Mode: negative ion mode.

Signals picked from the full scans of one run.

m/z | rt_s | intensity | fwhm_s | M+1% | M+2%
200.889 | 802 | 4.7e1 | 89 | - | -
485.275 | 802 | 4.2e1 | 18 | - | -
162.891 | 804 | 4.3e1 | 84 | - | -
637.263 | 807 | 2.5e1 | 8 | - | -
309.173 | 809 | 3.4e1 | 23 | - | -
927.485 | 814 | 7.9e1 | 9 | 67 | 15
881.478 | 814 | 4.1e1 | 10 | - | -
146.896 | 818 | 2.8e1 | 27 | - | -
156.891 | 818 | 2.6e1 | 19 | - | -
737.403 | 819 | 2.5e2 | 6 | 42 | 13
691.402 | 819 | 6.9e1 | 6 | 47 | -
485.272 | 823 | 2.5e1 | 14 | - | -
144.894 | 829 | 2.8e1 | 8 | - | -
777.480 | 835 | 3.2e1 | 7 | - | -
737.401 | 836 | 7.7e1 | 4 | - | -
164.893 | 839 | 2.6e1 | 24 | - | -
160.890 | 841 | 2.7e1 | 49 | - | -
983.538 | 843 | 3.9e1 | 16 | - | -
839.468 | 845 | 4.8e1 | 11 | - | -
939.516 | 845 | 4.0e1 | 5 | - | -
793.462 | 846 | 5.3e1 | 10 | - | -
984.547 | 846 | 3.1e1 | 12 | - | -
840.479 | 848 | 2.3e1 | 7 | - | -
1013.568 | 849 | 6.0e1 | 6 | 64 | -
794.470 | 849 | 3.1e1 | 9 | - | -
823.473 | 851 | 1.3e2 | 11 | 49 | 18
1013.551 | 851 | 6.3e1 | 13 | - | -
967.547 | 853 | 8.0e1 | 16 | 49 | -
983.551 | 853 | 4.3e1 | 13 | - | -
968.546 | 854 | 3.6e1 | 12 | - | -
777.470 | 856 | 1.3e2 | 11 | 49 | -
775.457 | 857 | 7.1e1 | 6 | - | -
965.536 | 857 | 2.4e1 | 16 | - | -
156.894 | 858 | 2.5e1 | 17 | - | -
793.467 | 859 | 5.1e1 | 8 | - | -
883.533 | 861 | 3.2e1 | 9 | 56 | -
164.892 | 868 | 2.5e1 | 32 | - | -
821.457 | 873 | 1.6e2 | 5 | - | -
775.444 | 874 | 4.2e1 | 6 | - | -
793.465 | 874 | 3.2e1 | 10 | - | -
117.924 | 875 | 2.7e1 | 12 | - | -
823.474 | 880 | 5.9e1 | 11 | - | -
777.467 | 880 | 5.5e1 | 9 | - | -
719.438 | 882 | 3.4e1 | 7 | - | -
765.431 | 883 | 1.7e2 | 7 | - | -
200.891 | 884 | 3.8e1 | 31 | - | -
160.891 | 888 | 4.4e1 | 48 | - | -
146.898 | 893 | 2.7e1 | 10 | - | -
240.867 | 898 | 2.5e1 | 8 | - | -
123.901 | 899 | 2.5e1 | 16 | - | -
967.546 | 900 | 2.0e2 | 6 | 49 | -
949.538 | 900 | 1.7e2 | 9 | 55 | -
967.556 | 901 | 1.6e2 | 10 | 59 | 35
238.864 | 901 | 2.8e1 | 12 | - | -
759.460 | 902 | 6.5e2 | 5 | 52 | -
823.472 | 902 | 2.5e2 | 5 | 51 | 17
527.280 | 902 | 1.2e2 | 5 | - | -
1014.548 | 902 | 4.7e1 | 7 | 41 | -
737.417 | 902 | 2.8e1 | 6 | - | -
777.470 | 903 | 3.2e2 | 5 | 45 | -
1069.493 | 903 | 4.1e1 | 10 | - | -
711.392 | 903 | 3.4e1 | 6 | - | -
925.226 | 903 | 2.4e1 | 13 | - | -
997.562 | 904 | 2.1e2 | 10 | 54 | 21
951.557 | 904 | 1.9e2 | 9 | 56 | 21
821.462 | 904 | 9.7e1 | 10 | 55 | -
987.514 | 904 | 2.9e1 | 5 | - | -
761.477 | 905 | 3.7e2 | 7 | 65 | -
817.397 | 905 | 2.7e1 | 7 | - | -
807.480 | 906 | 6.6e2 | 5 | - | -
761.469 | 906 | 4.8e2 | 7 | 50 | -
695.391 | 906 | 3.0e1 | 4 | - | -
798.458 | 906 | 2.8e1 | 5 | - | -
887.358 | 906 | 2.4e1 | 6 | - | -
735.427 | 907 | 4.9e1 | 6 | - | -
113.926 | 907 | 2.4e1 | 28 | - | -
953.571 | 908 | 3.2e1 | 4 | - | -
353.193 | 908 | 3.2e1 | 13 | - | -
142.890 | 908 | 2.5e1 | 10 | - | -
325.183 | 909 | 2.4e1 | 18 | - | -
851.501 | 910 | 7.0e1 | 13 | - | -
851.510 | 911 | 1.1e2 | 9 | - | -
199.850 | 911 | 2.5e1 | 9 | - | -
805.496 | 912 | 1.0e2 | 6 | 59 | -
164.894 | 912 | 4.1e1 | 18 | - | -
262.813 | 912 | 3.0e1 | 15 | - | -
949.542 | 913 | 1.5e2 | 8 | 45 | -
260.814 | 913 | 2.6e1 | 12 | - | -
995.548 | 914 | 6.1e1 | 6 | - | -
164.893 | 914 | 5.1e1 | 59 | - | -
240.866 | 914 | 2.8e1 | 24 | - | -
759.458 | 915 | 6.6e2 | 5 | 46 | -
815.401 | 915 | 3.4e1 | 7 | - | -
216.842 | 915 | 2.7e1 | 8 | - | -
777.467 | 916 | 1.2e2 | 3 | 50 | -
823.469 | 916 | 8.0e1 | 4 | 42 | -
591.251 | 917 | 3.7e1 | 5 | - | -
353.198 | 917 | 3.3e1 | 5 | - | -
214.826 | 917 | 2.9e1 | 9 | - | -
457.313 | 918 | 2.5e1 | 5 | - | -
